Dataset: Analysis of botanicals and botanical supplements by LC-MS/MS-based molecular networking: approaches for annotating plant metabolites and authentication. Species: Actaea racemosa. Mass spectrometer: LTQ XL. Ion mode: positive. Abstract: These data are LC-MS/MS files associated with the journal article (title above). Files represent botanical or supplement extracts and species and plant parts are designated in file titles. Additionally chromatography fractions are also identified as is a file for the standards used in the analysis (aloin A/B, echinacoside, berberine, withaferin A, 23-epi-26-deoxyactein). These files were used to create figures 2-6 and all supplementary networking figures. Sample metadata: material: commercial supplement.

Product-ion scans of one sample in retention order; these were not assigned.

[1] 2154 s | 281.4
123.0:8|134.0:9|167.0:5
177.1:6|193.1:7|207.0:11
209.0:6|210.0:6|213.2:7
215.3:5|221.1:9|223.0:26
231.6:8|234.9:11|236.3:14
237.1:12|237.9:7|238.6:6
245.1:13|248.8:100|249.9:9
251.0:9|252.1:12|258.4:7
259.4:10|261.0:23|263.1:45
264.2:6|265.2:27|266.2:17
269.0:6|271.2:12|272.2:16
273.9:11|278.7:5|281.2:17

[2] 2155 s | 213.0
154.1:2|167.0:4|169.1:2
181.0:100|182.0:4|185.0:3
194.5:2|195.1:17|196.1:4
197.0:3|198.8:17|205.9:3

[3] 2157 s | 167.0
107.0:2|118.0:2|119.9:33
121.0:9|122.9:6|125.7:100
130.8:6|134.9:32|137.0:3
139.0:4|143.6:5|145.0:2
146.3:4|148.2:3|149.0:15
157.8:2

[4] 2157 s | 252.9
123.0:5|139.1:3|151.1:4
168.0:4|169.0:4|179.1:6
180.9:11|183.1:5|184.7:7
192.3:6|195.1:37|196.0:9
205.2:4|207.0:35|209.1:8
210.9:29|212.0:11|217.0:4
220.9:100|221.9:4|223.4:17
224.2:12|224.9:14|232.2:9
233.0:9|234.0:27|235.1:59
236.0:4|237.2:5|237.9:12
238.9:9|243.1:17|244.0:6
245.6:8|247.3:5|250.9:4

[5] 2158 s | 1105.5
579.9:15|723.5:6|879.5:4
908.2:28|965.1:12|973.1:8
980.2:4|989.2:6|996.1:8
1004.7:4|1014.2:47|1018.9:61
1038.1:30|1047.1:8|1055.1:26
1058.6:17|1059.8:15|1065.3:24
1067.2:10|1071.9:35|1072.7:25
1074.1:5|1075.3:9|1079.3:27
1081.3:69|1083.2:50|1084.4:100
1085.4:30|1086.5:38|1087.2:13
1089.6:9|1091.2:31|1093.0:75
1094.8:28|1095.5:72|1097.5:60

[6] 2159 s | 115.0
54.8:2|56.8:6|69.8:41
70.9:60|81.9:6|82.9:26
84.9:5|86.1:9|87.0:4
94.9:6|96.9:100|107.4:6

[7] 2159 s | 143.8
84.8:53|97.2:2|99.1:6
99.8:100|100.8:2|101.9:2
102.9:3|110.8:19|111.9:10
114.8:2|125.0:5|125.9:13
127.7:4

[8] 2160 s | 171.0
56.9:2|83.1:2|84.9:27
88.9:9|92.0:5|98.9:2
110.1:8|110.9:6|112.3:5
112.9:5|122.9:8|124.9:12
127.0:13|128.8:22|129.9:48
137.9:18|138.9:100|140.8:6
142.9:9|151.0:7|153.0:28
154.3:5|155.0:2|156.2:8
161.3:2|170.9:6

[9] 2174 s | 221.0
72.9:77|108.9:3|133.0:6
137.0:3|151.0:3|153.1:9
161.0:3|163.2:3|165.0:12
175.2:6|177.1:2|179.0:5
191.7:2|193.1:10|203.1:5
204.1:47|205.0:100|206.1:37
207.0:8|221.1:8

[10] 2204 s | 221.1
72.9:100|121.0:4|151.1:2
159.2:6|164.9:6|175.4:4
193.1:19|203.1:15|204.1:41
205.1:67|206.1:30|206.9:8
221.0:5

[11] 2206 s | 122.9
57.0:13|66.9:10|78.9:8
81.0:100|93.9:3|94.9:40
102.8:2|105.1:15|123.0:11

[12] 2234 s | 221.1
72.9:100|108.6:3|137.0:5
151.1:3|160.8:3|165.1:6
176.3:3|179.1:4|192.0:3
193.2:12|203.1:7|204.0:27
205.1:63|206.1:31|207.0:17
221.1:7

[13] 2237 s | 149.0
92.9:6|107.0:20|120.2:4
121.0:18|131.0:5|133.0:100
149.0:10

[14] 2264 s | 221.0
72.9:100|135.1:2|165.0:8
175.2:4|192.9:16|203.1:7
204.1:31|205.0:81|206.1:19
207.0:11|220.9:3

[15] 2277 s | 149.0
80.9:3|93.1:19|107.0:21
121.1:23|131.0:5|132.9:100
149.0:6
